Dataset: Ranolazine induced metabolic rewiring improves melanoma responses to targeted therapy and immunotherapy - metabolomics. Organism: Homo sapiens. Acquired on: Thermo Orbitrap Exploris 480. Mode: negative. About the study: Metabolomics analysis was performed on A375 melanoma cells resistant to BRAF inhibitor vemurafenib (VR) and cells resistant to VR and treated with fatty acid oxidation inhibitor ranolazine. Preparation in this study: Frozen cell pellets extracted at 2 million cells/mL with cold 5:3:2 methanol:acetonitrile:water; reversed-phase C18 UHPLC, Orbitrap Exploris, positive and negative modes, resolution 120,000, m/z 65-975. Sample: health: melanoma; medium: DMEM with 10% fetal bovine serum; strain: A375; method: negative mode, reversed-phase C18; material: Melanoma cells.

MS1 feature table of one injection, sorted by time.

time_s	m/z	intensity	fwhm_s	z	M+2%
202	535.413	1.0e5	7	-	-
202	313.165	8.5e4	3	-	-
202	186.881	7.3e4	4	-	-
202	259.013	6.8e4	5	-	-
202	237.098	5.9e4	1	-	-
202	398.283	5.3e4	4	-	-
202	848.446	3.0e5	5	-	-
202	429.213	3.0e5	3	-	-
202	829.522	1.7e5	8	1	-
202	873.459	1.1e5	5	-	-
202	215.033	7.3e4	14	-	-
202	653.573	6.8e4	3	-	-
202	429.195	5.5e4	2	-	-
202	137.941	5.1e4	12	-	-
203	295.264	1.5e5	2	-	-
203	443.259	7.4e4	9	-	-
203	366.222	8.6e4	3	-	-
203	158.912	7.2e4	11	-	-
203	367.216	6.5e4	4	-	-
203	131.990	5.4e4	5	-	-
204	182.989	7.5e4	9	-	-
204	227.399	2.7e5	5	-	-
204	359.296	1.8e5	2	1	-
204	137.987	1.1e5	8	-	-
204	160.937	6.5e4	6	-	-
204	327.180	6.3e4	7	-	-
204	297.120	5.7e4	2	-	-
204	84.009	7.1e4	6	-	-
204	392.284	5.7e4	11	-	-
205	157.052	2.6e5	2	-	-
205	98.320	7.8e4	3	-	-
205	201.958	7.3e4	3	-	-
205	169.051	7.0e4	3	-	-
205	395.258	6.6e4	2	-	-
206	429.213	7.1e5	1	1	-
206	569.329	2.6e5	8	-	-
206	654.461	1.7e5	2	-	-
206	441.263	1.5e5	5	-	-
206	755.527	1.4e5	6	1	-
206	680.549	1.4e5	7	-	-
206	740.524	1.1e5	2	1	-
206	731.436	9.3e4	6	1	-
206	513.365	8.0e4	8	-	-
206	656.459	7.9e4	1	-	-
206	805.477	6.6e4	9	-	-
206	479.118	6.1e4	1	-	-
206	739.512	6.0e4	8	-	-
206	186.881	6.0e4	2	-	-
206	444.245	5.9e4	6	-	-
206	112.986	6.3e5	2	-	-
206	227.401	2.5e5	6	-	-
207	179.056	5.7e4	4	-	-
207	128.010	4.8e5	7	-	-
207	473.385	5.5e5	4	1	5
207	366.250	1.1e5	14	-	-
207	240.077	8.3e4	5	-	-
207	399.252	8.0e4	8	-	-
207	240.081	8.0e4	2	-	-
207	389.326	6.5e4	2	-	-
207	515.282	5.8e4	6	-	-
208	678.553	4.3e5	8	-	-
208	449.340	4.1e5	4	1	39
208	443.242	3.9e5	7	-	-
208	614.358	2.5e5	11	1	16
208	590.339	1.2e5	8	-	-
208	585.360	9.1e4	9	-	-
208	747.563	8.1e4	2	-	-
208	459.369	6.7e4	4	-	-
208	757.524	5.8e4	4	-	-
208	538.377	5.2e4	6	-	-
208	65.260	5.1e4	4	-	-
208	587.355	5.1e4	4	-	-
208	367.244	1.4e5	18	-	-
209	112.986	7.2e5	6	-	-
209	135.895	3.5e5	6	-	-
209	127.001	2.9e5	10	-	-
209	397.254	2.3e5	12	-	-
209	445.239	1.3e5	8	-	-
209	823.645	1.1e5	10	-	-
209	705.571	9.0e4	6	-	-
209	470.261	7.8e4	6	-	-
209	302.073	6.9e4	11	-	-
209	391.315	2.6e5	27	-	-
209	106.041	3.3e5	1	-	-
209	143.991	1.3e5	15	-	-
209	366.222	8.3e4	6	-	-
210	146.966	1.1e5	8	-	-
211	704.569	1.8e5	11	-	-
211	535.403	8.9e4	8	-	-
211	680.478	8.3e4	11	-	-
211	544.450	8.3e4	2	-	-
211	389.325	6.1e4	4	-	-
211	365.247	4.5e5	18	-	-
211	596.348	9.0e4	11	1	-
211	848.666	6.5e4	9	1	-
211	367.270	5.2e4	15	-	-
211	655.385	3.5e5	2	1	11
211	631.341	3.1e5	2	1	33
211	658.360	9.1e4	2	1	-
211	713.300	5.6e4	2	-	-
211	641.369	8.0e4	2	1	-
212	119.947	1.5e5	14	-	-
212	389.326	6.2e4	3	-	-
214	121.030	1.3e5	19	-	-
215	106.041	4.1e5	1	-	-
215	227.399	1.5e5	2	-	-
215	118.970	1.1e5	22	-	-
215	121.944	5.6e4	15	-	-
215	92.928	1.7e5	21	-	-
216	157.052	7.3e5	1	-	-
216	171.068	4.6e5	1	-	-
216	216.854	3.6e5	9	-	-
216	66.010	2.7e5	1	-	-
216	431.338	1.9e5	2	1	-
216	173.083	1.6e5	1	-	-
216	407.293	1.5e5	2	1	51
216	143.036	1.3e5	1	-	-
216	119.036	1.0e5	2	-	-
216	69.009	1.0e5	1	-	-
216	169.052	9.6e4	2	-	-
216	99.020	8.5e4	1	-	-
216	153.869	7.6e4	2	-	-
216	96.009	6.2e4	2	-	-
216	200.986	8.6e4	8	-	-
216	155.866	7.5e4	2	-	-
216	687.579	6.6e4	16	1	-
216	418.344	6.4e4	9	-	-
216	534.355	6.3e4	5	-	-
216	214.859	5.6e4	7	-	-
216	477.372	9.1e4	6	-	-
216	477.359	6.0e4	2	-	-
217	118.927	5.9e5	20	-	-
217	501.416	7.9e4	5	-	-
217	201.906	5.6e4	5	-	-
217	128.010	4.1e5	6	-	-
217	366.269	6.1e5	20	1	-
217	112.986	4.4e5	2	-	-
217	87.009	3.4e5	4	-	-
217	94.925	1.2e5	19	-	-
218	217.854	9.9e4	8	-	-
218	669.298	7.9e4	8	-	-
218	256.846	5.4e4	2	-	-
218	161.914	2.5e5	24	-	-
218	171.067	1.5e5	1	-	-
218	106.041	4.8e5	1	-	-
218	256.997	8.6e4	10	-	-
218	201.957	7.2e4	8	-	-
218	179.056	5.6e4	2	-	-
219	112.986	4.9e5	2	-	-
219	368.266	2.3e5	19	-	-
219	641.573	2.0e5	3	1	-
219	154.966	2.0e5	11	-	-
219	229.067	8.5e4	6	-	-
219	524.352	7.4e4	2	-	-
219	445.372	4.7e5	3	1	-
219	567.536	4.2e5	2	1	5
219	319.241	3.8e5	2	1	29
219	277.051	3.2e5	21	-	-
219	132.900	3.1e5	6	-	-
219	757.657	2.5e5	4	1	26
219	341.223	2.5e5	3	1	32
219	589.518	2.0e5	2	1	-
219	329.270	2.0e5	2	1	-
219	351.252	1.6e5	3	1	-
219	589.469	1.3e5	4	1	-
219	175.080	8.5e4	8	-	-
219	70.816	8.0e4	1	-	-
219	345.282	7.0e4	3	-	-
219	68.174	6.4e4	3	-	-
219	368.242	5.3e4	2	-	-
219	197.022	5.1e4	2	-	-
219	423.182	5.6e4	2	-	-
220	523.350	1.4e5	3	-	-
220	347.094	6.2e4	13	-	-
221	343.171	5.0e5	14	1	7
221	821.647	2.0e5	5	1	-
221	879.636	1.6e5	2	1	-
221	156.945	1.5e5	15	-	-
221	99.926	1.4e5	14	-	-
221	227.401	1.4e5	2	-	-
221	513.355	8.7e4	5	1	-
221	389.325	6.5e4	5	-	-
221	713.300	5.4e5	3	1	15
221	658.360	3.1e5	2	1	-
221	679.545	3.1e5	4	-	-
221	419.151	3.0e5	21	1	-
221	309.280	2.3e5	3	1	-
221	653.459	2.3e5	11	-	-
221	642.373	1.8e5	2	1	-
221	114.949	1.1e5	11	-	-
221	72.821	8.6e4	2	-	-
221	342.173	7.6e4	2	-	-
221	70.149	7.1e4	2	-	-
222	273.075	6.7e4	6	-	-
222	106.041	4.5e5	2	-	-
222	401.141	6.0e4	5	-	-
223	342.178	1.6e5	10	-	-
223	421.148	1.3e5	8	-	-
223	446.170	8.7e4	4	-	-
223	160.937	8.6e4	12	-	-
223	276.054	8.3e4	18	-	-
223	389.326	5.6e4	2	-	-
224	112.955	6.0e4	10	-	-
224	127.001	4.8e5	5	-	-
224	145.052	7.4e5	1	-	-
224	65.015	4.9e5	1	-	-
224	171.067	1.8e5	1	-	-
224	68.014	1.6e5	2	-	-
224	99.020	8.4e4	1	-	-
224	160.062	6.4e4	2	-	-
224	69.009	5.9e4	3	-	-
224	155.035	5.2e4	2	-	-
224	306.197	5.2e4	5	-	-
225	130.957	8.0e4	5	-	-
225	174.887	7.8e4	13	-	-
225	169.051	5.9e4	3	-	-
225	271.228	5.7e4	3	-	-
225	128.010	6.2e5	7	-	-
225	285.083	2.5e5	4	-	-
225	288.073	1.9e5	4	-	-
225	210.044	1.8e5	2	-	-
225	157.051	1.7e5	5	-	-
225	377.290	1.4e5	3	-	-
225	114.020	1.3e5	9	-	-
225	351.252	1.3e5	3	-	-
225	207.106	1.3e5	4	-	-
225	189.041	1.3e5	3	-	-
225	453.271	1.2e5	2	-	-
225	535.413	1.1e5	7	-	-
225	329.270	1.0e5	3	-	-
225	229.916	9.4e4	2	-	-
225	102.020	9.3e4	2	-	-
225	367.358	8.9e4	6	-	-
225	474.388	8.6e4	5	-	-
225	301.129	7.2e4	4	-	-
225	111.009	5.7e4	3	-	-
225	87.009	5.8e5	9	-	-
225	78.986	2.4e5	1	-	-
225	140.986	2.3e5	3	-	-
225	273.134	1.4e5	3	-	-
225	403.325	1.2e5	3	-	-
225	170.007	1.0e5	2	-	-
225	243.087	9.9e4	3	-	-
225	315.145	9.4e4	3	-	-
225	237.098	8.1e4	5	-	-
225	215.056	7.8e4	3	-	-
225	611.384	7.4e4	7	-	-
225	597.368	7.3e4	3	-	-
225	97.066	7.0e4	4	-	-
225	231.124	6.4e4	3	-	-
225	297.244	5.8e4	15	-	-
225	329.288	5.6e4	6	-	-
225	201.906	5.5e4	4	-	-
225	127.076	5.1e4	4	-	-
226	173.046	5.6e5	4	-	-
226	128.035	5.2e5	1	-	-
226	72.993	4.4e5	7	-	-
226	468.136	4.2e5	2	1	-
226	761.534	4.1e5	2	1	14
226	391.306	4.0e5	24	1	-
226	103.004	3.4e5	4	-	-
226	701.594	3.2e5	5	1	16
226	168.034	2.9e5	2	-	-
226	245.103	2.9e5	5	-	-
226	231.087	2.8e5	3	-	-
226	159.066	2.8e5	3	-	-
226	187.061	1.9e5	3	-	-
226	129.019	1.7e5	5	-	-
226	116.035	1.7e5	2	-	-
226	273.098	1.4e5	3	-	-
226	365.164	1.4e5	7	-	-
226	203.056	1.4e5	4	-	-
226	673.481	1.2e5	2	-	-
226	152.986	1.2e5	4	-	-
226	645.451	1.2e5	2	-	-
226	298.070	1.1e5	3	-	-
226	213.077	1.1e5	2	-	-
226	229.108	1.0e5	4	-	-
226	570.466	8.7e4	3	-	-
226	170.046	8.5e4	2	-	-
226	132.030	8.1e4	2	-	-
226	261.098	8.0e4	3	-	-
226	185.046	7.9e4	3	-	-
226	241.108	7.6e4	4	-	-
226	583.378	7.2e4	2	-	-
226	247.082	7.1e4	4	-	-
226	303.109	6.9e4	3	-	-
226	671.466	6.9e4	2	-	-
226	199.061	6.7e4	3	-	-
226	175.043	6.7e4	3	-	-
226	95.952	6.4e4	1	-	-
226	448.613	6.1e4	2	-	-
226	158.082	5.9e4	5	-	-
226	331.140	5.7e4	6	-	-
226	245.067	5.5e4	5	-	-
226	317.124	5.5e4	4	-	-
226	557.418	5.3e4	4	-	-
226	741.527	5.1e4	2	-	-
226	221.121	6.9e5	19	1	-
226	885.550	6.9e5	2	1	21
226	834.529	6.8e5	2	1	-
226	375.082	5.5e5	2	2	-
226	746.514	5.3e5	3	-	-
226	810.528	4.2e5	3	1	-
226	774.532	3.9e5	3	1	16
226	470.152	3.7e5	1	-	-
226	138.971	3.5e5	2	-	-
226	448.111	3.0e5	1	-	-
226	772.530	2.9e5	3	-	-
226	131.035	2.8e5	3	-	-
226	215.093	2.8e5	3	-	-
226	75.009	2.7e5	3	-	-
226	812.546	2.6e5	2	1	-
226	721.502	2.4e5	2	-	-
226	227.399	2.4e5	6	-	-
226	861.550	2.1e5	2	1	-
226	467.287	2.0e5	8	-	-
226	103.040	1.7e5	2	-	-
226	87.617	1.7e5	2	-	-
226	175.061	1.7e5	3	-	-
226	425.185	1.6e5	7	-	-
226	758.498	1.5e5	2	1	35
226	671.216	1.4e5	2	-	-
226	219.087	1.3e5	3	-	-
226	594.376	1.3e5	5	-	-
226	217.072	1.3e5	4	-	-
226	598.138	1.2e5	1	-	-
226	257.103	1.2e5	4	-	-
226	100.004	1.2e5	8	-	-
226	159.030	1.1e5	4	-	-
226	229.072	1.1e5	2	-	-
226	255.087	1.1e5	2	-	-
226	607.422	1.0e5	2	-	-
226	202.047	1.0e5	2	-	-
226	306.083	9.9e4	1	-	-
226	143.035	9.7e4	3	-	-
226	189.077	9.7e4	2	-	-
226	259.082	9.5e4	3	-	-
226	145.026	9.4e4	2	-	-
226	85.030	9.2e4	4	-	-
226	289.129	8.7e4	4	-	-
226	287.114	8.6e4	4	-	-
226	484.131	8.4e4	2	-	-
226	217.108	8.1e4	4	-	-
226	99.009	8.0e4	4	-	-
226	525.108	8.0e4	1	-	-
226	227.093	7.8e4	4	-	-
226	281.249	7.5e4	10	-	-
226	87.728	7.3e4	2	-	-
226	913.582	7.0e4	3	-	-
226	99.045	6.8e4	2	-	-
226	911.564	6.7e4	1	-	-
226	136.991	6.6e4	4	-	-
226	736.493	6.5e4	2	-	-
226	315.181	6.3e4	4	-	-
226	146.046	6.3e4	2	-	-
226	345.156	6.1e4	3	-	-
226	247.119	6.0e4	5	-	-
226	201.040	5.9e4	4	-	-
226	275.114	5.9e4	5	-	-
226	131.071	5.7e4	4	-	-
226	802.561	5.6e4	2	-	-
226	199.098	5.2e4	8	-	-
226	299.150	5.1e4	3	-	-
226	641.573	5.1e4	2	-	-
226	849.549	5.1e4	2	-	-
226	800.545	5.1e4	3	-	-
226	160.936	6.2e5	2	-	-
226	159.939	3.9e5	15	-	-
226	714.508	3.0e5	3	1	-
226	889.582	2.0e5	2	1	-
226	738.508	1.8e5	3	1	-
226	421.309	1.4e5	3	-	-
226	782.496	1.2e5	3	1	-
226	535.403	1.1e5	5	-	-
226	808.512	1.1e5	3	-	-
226	232.925	1.1e5	3	-	-
226	817.273	8.9e4	1	-	-
226	203.092	8.4e4	4	-	-
226	329.161	8.2e4	3	-	-
226	760.947	8.1e4	2	-	-
226	271.119	7.9e4	3	-	-
226	456.109	7.7e4	2	-	-
226	806.498	7.4e4	2	-	-
226	189.059	7.1e4	3	-	-
226	287.150	6.8e4	4	-	-
226	883.535	6.6e4	3	-	-
226	712.493	6.1e4	3	-	-
226	829.522	6.0e4	2	-	-
226	423.306	5.8e4	4	-	-
226	156.001	5.6e4	2	-	-
226	285.134	5.5e4	2	-	-
226	856.511	5.4e4	2	-	-
227	764.524	7.3e5	3	1	15
227	305.197	7.0e5	7	1	9
227	403.307	5.6e5	4	1	-
227	641.370	5.4e5	2	1	9
227	161.046	3.5e5	2	-	-
227	299.099	3.5e5	8	-	-
227	445.354	3.4e5	2	1	-
